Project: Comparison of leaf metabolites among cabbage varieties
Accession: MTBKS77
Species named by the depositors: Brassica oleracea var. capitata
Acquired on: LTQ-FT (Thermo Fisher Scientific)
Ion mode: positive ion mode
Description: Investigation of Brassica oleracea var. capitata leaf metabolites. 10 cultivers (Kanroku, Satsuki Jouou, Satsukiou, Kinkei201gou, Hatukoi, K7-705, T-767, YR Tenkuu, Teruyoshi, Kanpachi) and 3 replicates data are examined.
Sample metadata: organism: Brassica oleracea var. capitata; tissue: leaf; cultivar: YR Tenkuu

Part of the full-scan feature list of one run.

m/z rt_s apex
223.529 137 3.1e3
378.027 139 3.0e3
378.035 143 3.4e4
312.991 143 1.5e3
265.954 145 1.3e4
626.345 146 1.8e3
1217.465 148 2.5e3
223.529 151 2.8e3
821.892 154 3.1e3
378.044 154 2.4e3
307.989 156 4.3e3
810.477 156 2.1e3
1107.708 159 2.1e3
1126.597 159 1.9e3
1102.559 159 1.4e3
1337.877 161 2.9e3
1123.506 161 2.0e3
311.001 163 2.2e4
308.004 163 1.8e4
223.533 163 1.4e3
986.309 164 2.5e3
821.390 167 3.0e3
223.536 167 2.2e3
1124.832 167 1.5e3
611.275 169 1.7e3
625.249 169 1.6e3
1217.519 170 3.4e3
308.977 170 2.0e3
376.021 170 1.1e3
311.001 172 3.2e4
236.184 172 2.9e4
265.954 172 2.3e4
267.951 172 1.9e4
609.238 172 1.7e4
1123.718 172 1.7e4
380.032 172 1.3e4
810.340 172 1.1e4
312.998 172 9.8e3
313.992 172 6.1e3
1102.637 172 6.0e3
307.989 172 5.9e3
269.948 172 5.0e3
309.986 172 4.7e3
1124.801 172 2.3e3
1361.651 172 1.4e3
609.269 174 2.7e4
376.034 174 5.0e3
1233.550 174 2.9e3
1217.607 174 2.2e3
1114.481 174 1.4e3
308.004 176 1.6e4
613.275 176 2.2e3
236.184 180 1.5e4
1139.696 180 2.3e3
378.031 182 4.7e3
812.376 183 1.7e3
1114.978 183 1.6e3
311.001 185 2.1e4
818.898 185 2.8e3
1122.548 185 1.8e3
986.308 187 2.3e3
811.456 188 6.3e3
829.892 191 2.7e3
1139.564 191 2.0e3
309.986 194 3.1e3
235.173 194 2.6e3
609.179 196 1.3e3
309.004 197 2.6e4
610.264 197 1.0e4
609.221 197 3.3e3
1337.882 197 2.7e3
1218.612 197 2.2e3
1114.521 197 2.0e3
810.477 197 1.9e3
307.989 199 4.7e3
381.036 199 2.9e3
235.179 201 3.4e4
265.953 201 1.7e4
1127.696 201 2.6e3
1115.486 201 9.6e2
1101.672 202 2.8e4
609.230 202 5.1e3
1217.520 202 3.0e3
1233.553 202 2.7e3
1123.505 202 2.2e3
1361.212 202 1.7e3
311.001 204 2.9e4
379.039 204 5.5e3
1139.585 204 2.5e3
1101.632 206 9.3e3
378.041 206 4.1e3
1361.149 206 1.6e3
1101.615 210 9.8e3
811.903 210 7.2e3
1081.223 210 3.9e3
810.331 210 2.7e3
1119.641 210 2.2e3
611.309 210 1.9e3
308.997 212 4.2e3
1126.548 212 4.0e3
1218.522 212 3.8e3
235.176 213 1.9e4
312.998 213 1.0e4
269.948 213 6.1e3
1495.777 213 5.2e3
1125.612 213 4.9e3
1122.548 213 4.5e3
1125.759 213 3.8e3
818.867 213 2.9e3
1217.607 213 2.4e3
1123.051 213 2.2e3
811.942 213 2.1e3
267.956 213 2.1e3
376.022 213 1.9e3
610.231 213 1.8e3
1218.661 213 1.6e3
1280.561 215 2.4e3
1125.544 217 4.2e3
1115.527 217 3.0e3
1102.564 217 1.8e3
310.008 217 1.4e3
267.951 218 1.8e4
609.238 218 1.6e4
810.340 218 1.0e4
379.038 218 5.8e3
307.989 218 5.0e3
309.986 218 3.5e3
609.220 218 3.2e3
829.392 218 2.9e3
311.006 221 1.8e3
1114.986 221 1.1e3
834.911 223 5.2e3
1419.693 223 2.6e3
810.476 223 2.3e3
267.951 224 1.6e4
1362.767 224 5.9e3
818.368 224 2.9e3
611.276 224 2.8e3
1218.472 224 2.6e3
821.358 224 1.4e3
1103.633 229 1.7e3
265.954 231 1.4e4
1123.507 231 1.5e3
1101.559 234 3.6e3
1124.721 236 1.1e4
613.275 236 2.3e3
1124.798 236 2.1e3
235.187 237 1.5e3
267.951 239 1.3e4
609.220 239 2.6e3
1234.554 241 1.6e3
309.005 242 1.3e4
1127.691 242 2.3e3
1107.705 247 3.6e3
1280.552 247 2.6e3
235.185 247 2.4e3
821.363 247 2.4e3
609.229 248 4.4e3
829.891 248 2.1e3
609.269 250 3.7e4
611.288 250 3.5e4
235.179 250 2.9e4
267.951 250 1.8e4
1123.716 250 1.4e4
819.416 250 8.8e3
540.612 250 8.6e3
1101.615 250 8.5e3
377.041 250 7.2e3
818.396 250 6.2e3
1080.554 250 4.5e3
1218.608 250 4.1e3
223.525 250 3.6e3
309.986 250 3.1e3
1116.559 250 2.8e3
267.946 250 2.6e3
562.320 252 3.5e3
1419.187 252 3.3e3
611.262 252 3.0e3
611.310 252 2.3e3
821.866 252 2.2e3
1217.466 253 2.8e3
821.892 253 2.6e3
309.004 255 1.7e4
818.898 255 3.3e3
310.994 257 2.7e3
223.528 258 2.3e3
1126.605 258 1.9e3
1081.221 263 2.9e3
1218.475 264 2.1e3
309.004 270 3.0e4
311.001 270 2.6e4
265.954 270 2.1e4
380.032 270 1.3e4
810.339 270 1.0e4
269.948 270 5.7e3
307.989 270 5.4e3
376.043 270 4.5e3
610.241 270 4.3e3
608.266 270 3.9e3
309.986 270 3.8e3
1101.558 270 2.7e3
611.300 270 2.7e3
1114.984 270 2.5e3
540.612 271 1.0e4
377.041 271 7.8e3
1125.544 271 4.5e3
829.391 271 3.8e3
308.977 271 3.2e3
812.924 271 2.6e3
818.873 271 2.4e3
810.477 271 2.0e3
1217.608 271 1.9e3
609.204 271 1.7e3
811.960 271 1.2e3
235.178 274 2.0e4
1119.660 274 1.3e3
625.255 274 1.0e3
311.001 279 3.1e4
1362.768 279 4.0e3
1220.565 279 3.3e3
265.956 279 1.8e3
378.040 281 3.1e3
1139.580 281 2.6e3
312.998 284 6.1e3
843.435 284 1.6e3
1123.826 284 1.5e3
657.282 289 1.1e3
611.277 291 2.0e3
611.263 292 2.9e3
267.951 298 2.1e4
810.340 298 1.3e4
1101.633 298 1.2e4
609.230 298 6.2e3
829.391 298 5.0e3
309.986 298 4.7e3
610.241 298 4.7e3
835.412 298 3.9e3
810.825 298 3.3e3
1218.476 298 2.8e3
1217.607 298 2.6e3
811.940 298 2.5e3
1362.213 298 1.9e3
311.001 302 3.4e4
609.269 302 3.2e4
1141.660 302 5.8e3
1337.879 302 4.7e3
265.951 302 4.1e3
308.977 302 2.3e3
223.528 302 2.2e3
1114.983 302 2.1e3
265.949 302 2.0e3
1080.219 304 5.4e3
818.397 304 4.5e3
1107.706 304 2.5e3
1118.655 304 1.8e3
269.947 305 3.6e3
1217.466 307 2.6e3
1122.550 307 2.1e3
822.411 309 4.0e3
380.032 310 1.2e4
1101.558 310 2.7e3
1419.193 310 2.2e3
1127.693 313 2.7e3
812.373 313 1.0e3
1139.583 315 1.7e3
312.991 315 9.7e2
269.948 317 3.0e3
311.004 322 2.1e3
1253.537 322 1.9e3
381.035 324 2.4e3
1217.606 324 2.2e3
1114.988 324 1.3e3
309.005 327 1.5e4
236.179 327 3.3e3
1265.541 328 1.9e3
1217.647 328 1.6e3
309.004 330 3.3e4
265.954 330 2.5e4
267.951 330 2.2e4
609.238 330 2.1e4
1361.765 330 1.7e4
380.032 330 1.4e4
540.613 330 1.2e4
810.340 330 1.2e4
811.441 330 7.1e3
1123.535 330 5.4e3
269.948 330 5.1e3
811.458 330 3.3e3
1115.524 330 2.9e3
1103.638 330 2.4e3
611.311 330 1.3e3
1447.786 332 2.1e3
1080.888 333 4.7e3
609.325 333 3.0e3
812.923 333 2.6e3
613.276 333 2.2e3
1114.482 333 2.0e3
1220.567 335 3.7e3
821.390 335 3.4e3
818.397 335 2.9e3
1363.266 335 2.6e3
821.363 335 2.4e3
1123.826 337 1.7e3
818.877 337 1.6e3
1107.707 340 2.3e3
236.184 342 2.4e4
829.891 342 2.4e3
1124.800 343 2.4e3
811.343 343 2.3e3
1253.536 343 1.7e3
1233.549 345 2.7e3
818.870 345 1.9e3
810.977 345 1.6e3
376.038 347 3.8e4
267.950 347 1.3e4
378.040 347 3.1e3
309.004 349 2.3e4
311.001 349 2.2e4
810.341 349 5.5e3
269.947 349 3.8e3
829.390 349 3.6e3
307.989 349 3.3e3
1217.464 349 2.9e3
309.986 349 1.9e3
1103.638 349 1.6e3
378.035 350 3.8e4
267.951 350 1.5e4
1102.616 350 5.3e3
1279.558 350 4.2e3
223.524 350 3.1e3
812.406 350 3.0e3
843.413 350 1.9e3
380.022 350 1.7e3
984.312 353 2.9e3
821.893 353 2.6e3
267.945 353 1.5e3
1123.881 353 8.8e2
267.952 355 8.2e3
380.033 355 7.8e3
307.990 355 2.1e3
1081.221 356 4.2e3
818.370 356 2.4e3
309.004 362 1.6e4
311.001 362 1.5e4
818.897 362 1.8e3
377.040 370 1.7e4
289.091 371 3.7e4
380.031 371 3.4e4
520.181 371 3.1e4
177.059 371 2.3e4
327.114 371 1.9e4
519.161 371 1.6e4
177.061 371 1.5e4
1493.723 371 1.5e4
203.150 373 3.0e4
475.176 373 2.7e4
325.092 373 1.2e4
343.123 374 2.4e4
361.134 374 2.1e4
222.097 376 1.6e4
383.076 381 2.2e4
618.211 383 3.6e4
432.170 383 3.5e4
723.181 383 3.1e4
476.160 383 3.1e4
441.100 383 2.2e4
490.194 385 3.4e4
462.181 385 2.8e4
494.147 385 2.8e4
723.163 385 2.7e4
702.282 385 2.4e4
157.096 385 1.9e4
1044.352 385 1.6e4
157.097 385 1.4e4
832.292 386 3.3e4
364.269 386 3.1e4
505.175 386 3.0e4
494.138 386 2.1e4
223.524 386 1.9e4
707.221 388 2.1e4
1103.701 388 1.8e4
432.171 389 3.1e4
249.206 389 2.6e4
783.216 391 3.5e4
266.232 394 2.6e4
981.973 394 1.9e4
147.076 395 3.7e4
249.206 395 2.3e4
302.027 397 2.7e4
381.085 399 1.7e4
609.301 401 1.4e4
1120.728 401 1.3e4
383.077 401 1.2e4
810.397 403 2.3e4
263.011 403 1.9e4
811.376 403 8.1e3
263.015 405 3.1e4
242.083 405 1.9e4
225.060 405 1.5e4
611.287 406 2.4e4
